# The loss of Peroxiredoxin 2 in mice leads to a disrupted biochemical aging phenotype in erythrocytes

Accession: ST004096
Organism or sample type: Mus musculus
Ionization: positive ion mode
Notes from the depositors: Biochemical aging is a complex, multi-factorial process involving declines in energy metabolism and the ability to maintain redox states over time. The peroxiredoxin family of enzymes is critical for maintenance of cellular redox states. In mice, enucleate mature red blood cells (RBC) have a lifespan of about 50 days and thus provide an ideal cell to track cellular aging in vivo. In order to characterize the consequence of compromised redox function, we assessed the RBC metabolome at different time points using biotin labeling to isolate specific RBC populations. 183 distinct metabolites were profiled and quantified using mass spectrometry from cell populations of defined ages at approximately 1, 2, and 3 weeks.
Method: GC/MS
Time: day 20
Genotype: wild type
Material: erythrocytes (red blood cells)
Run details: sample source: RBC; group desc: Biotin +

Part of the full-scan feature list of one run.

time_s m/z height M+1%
209 59.1 6.8e6 10
209 86.1 3.8e6 12
209 130.1 2.4e6 -
209 72.0 2.0e6 -
209 189.2 1.1e6 -
209 131.1 9.3e5 -
209 172.3 9.2e5 -
209 117.1 8.9e5 -
209 58.1 6.9e5 -
209 114.1 6.4e5 -
209 116.1 6.2e5 -
209 98.6 6.1e5 -
209 129.1 4.2e5 -
209 171.4 4.0e5 -
209 115.1 4.0e5 -
209 79.8 3.9e5 -
209 79.2 2.8e5 -
209 190.2 2.8e5 -
209 170.3 2.8e5 -
210 79.4 5.3e5 -
210 112.5 5.8e5 -
210 56.1 1.6e7 4
210 71.1 6.7e6 -
210 113.1 4.8e6 -
210 70.1 2.5e6 -
210 54.1 7.4e5 -
210 112.1 6.1e5 -
210 85.0 3.3e5 -
210 68.2 3.1e5 -
211 55.1 7.1e5 -
211 111.7 4.6e5 -
212 163.0 1.6e6 13
212 171.1 3.9e6 19
213 78.0 4.9e5 -
213 142.7 2.5e6 -
213 156.8 1.5e6 -
213 128.0 8.1e5 -
213 99.2 8.1e5 -
213 115.1 4.0e5 -
213 155.4 3.5e5 -
213 73.0 1.0e8 7
213 144.1 8.7e7 11
213 158.1 2.8e7 13
213 59.1 1.1e7 8
213 102.1 5.3e6 9
213 100.1 4.6e6 -
213 70.1 4.6e6 -
213 142.1 3.4e6 -
213 57.1 2.4e6 -
213 58.1 2.3e6 -
213 86.1 2.3e6 -
213 56.1 2.2e6 -
213 98.1 2.1e6 -
213 114.1 1.6e6 -
213 55.1 1.5e6 -
213 84.1 1.3e6 -
213 64.6 1.1e6 -
213 101.1 1.0e6 -
213 156.3 1.0e6 -
213 173.2 8.0e5 19
213 141.2 7.8e5 -
213 69.1 7.7e5 -
213 116.1 7.5e5 15
213 130.1 6.0e5 -
213 87.1 5.6e5 -
213 68.1 5.5e5 -
213 85.1 4.5e5 -
213 54.1 4.1e5 -
213 71.9 4.2e6 -
217 105.1 3.0e5 14
218 75.0 9.4e5 -
219 72.1 5.8e6 -
219 87.1 3.7e6 8
219 58.1 3.4e6 -
219 74.1 9.9e5 -
219 86.1 5.8e5 -
219 55.1 4.4e5 -
219 71.1 4.6e5 -
220 73.0 8.2e6 -
220 130.1 6.7e6 11
220 59.1 8.7e5 10
220 158.2 1.3e6 14
220 116.2 4.3e5 -
220 129.0 4.0e5 -
220 129.6 3.4e5 -
221 281.1 2.3e6 25
222 86.1 9.6e5 -
222 132.7 4.0e5 -
223 73.0 1.2e7 8
223 221.1 1.1e7 24
223 72.2 1.7e6 -
223 263.2 1.2e6 23
223 220.1 1.1e6 -
223 133.1 1.1e6 5
223 205.2 8.6e5 -
223 175.1 6.5e5 -
223 189.1 6.3e5 17
223 191.1 5.3e5 -
223 131.1 3.5e5 -
223 219.0 3.1e5 -
223 174.1 2.8e5 -
232 86.2 1.8e6 8
232 56.1 6.8e5 -
232 183.1 6.1e5 4
232 69.0 5.9e5 -
232 126.0 5.2e5 9
232 85.1 3.7e5 -
233 58.1 6.4e6 5
233 72.1 1.9e6 -
233 115.1 1.3e6 9
233 57.2 4.8e5 -
233 100.1 3.3e5 -
234 105.0 3.1e5 -
237 75.0 7.0e5 -
237 129.1 3.1e5 14
244 146.1 8.2e5 -
245 73.0 1.8e7 8
245 147.1 1.2e7 15
245 151.1 2.5e6 16
245 174.1 2.3e6 18
245 262.2 2.3e6 28
245 77.0 2.2e6 10
245 100.1 1.4e6 -
245 131.1 1.1e6 -
245 266.2 8.9e5 28
245 145.5 8.6e5 -
245 221.2 7.6e5 21
245 158.1 4.7e5 -
245 133.1 4.2e5 -
245 117.0 3.9e5 -
245 132.1 3.1e5 -
245 224.1 3.0e5 12
245 72.0 8.1e5 -
245 59.1 4.8e5 11
245 150.1 4.7e5 -
245 168.1 4.4e5 -
245 76.1 2.9e5 -
245 114.9 2.9e5 -
249 207.1 1.2e6 21
253 86.1 9.1e5 10
259 207.1 1.1e6 20
260 174.1 1.9e6 11
260 130.1 1.9e6 -
260 189.3 4.1e5 -
260 100.1 3.5e5 -
261 129.6 3.9e5 -
261 145.1 5.5e5 -
262 73.0 3.1e7 9
262 147.1 2.1e7 16
262 117.0 1.9e7 10
262 191.1 3.7e6 -
262 190.2 2.9e6 -
262 66.1 2.7e6 10
262 133.0 1.6e6 11
262 72.0 1.5e6 -
262 59.1 1.4e6 -
262 192.2 1.2e6 -
262 145.6 1.2e6 -
262 88.1 9.7e5 -
262 219.2 8.2e5 22
262 131.1 7.7e5 -
262 58.1 6.6e5 -
262 55.1 6.6e5 -
262 115.8 6.2e5 -
262 71.1 4.9e5 -
262 115.0 4.7e5 -
262 144.4 4.6e5 -
262 193.2 4.2e5 19
262 101.0 3.9e5 -
262 61.1 3.8e5 7
262 87.1 3.6e5 -
262 188.2 3.2e5 -
265 221.1 6.2e5 -
267 72.3 5.3e5 -
268 73.0 4.4e6 9
268 192.2 5.6e5 23
268 103.1 4.7e5 -
268 225.2 2.8e5 -
270 160.1 3.8e5 11
275 72.5 5.7e5 -
282 143.1 3.1e6 18
282 70.1 7.2e5 -
282 188.2 6.9e5 24
282 59.1 3.5e5 -
284 84.2 1.5e6 -
284 255.2 7.5e5 13
284 113.1 4.6e5 -
284 86.1 6.7e7 6
284 73.0 2.8e7 9
284 85.1 9.5e6 -
284 77.0 8.7e6 11
284 198.1 8.5e6 13
284 58.1 5.6e6 -
284 56.1 5.1e6 -
284 72.1 4.8e6 -
284 57.1 3.5e6 -
284 70.1 3.0e6 -
284 120.0 1.9e6 12
284 127.1 1.9e6 9
284 69.0 1.3e6 -
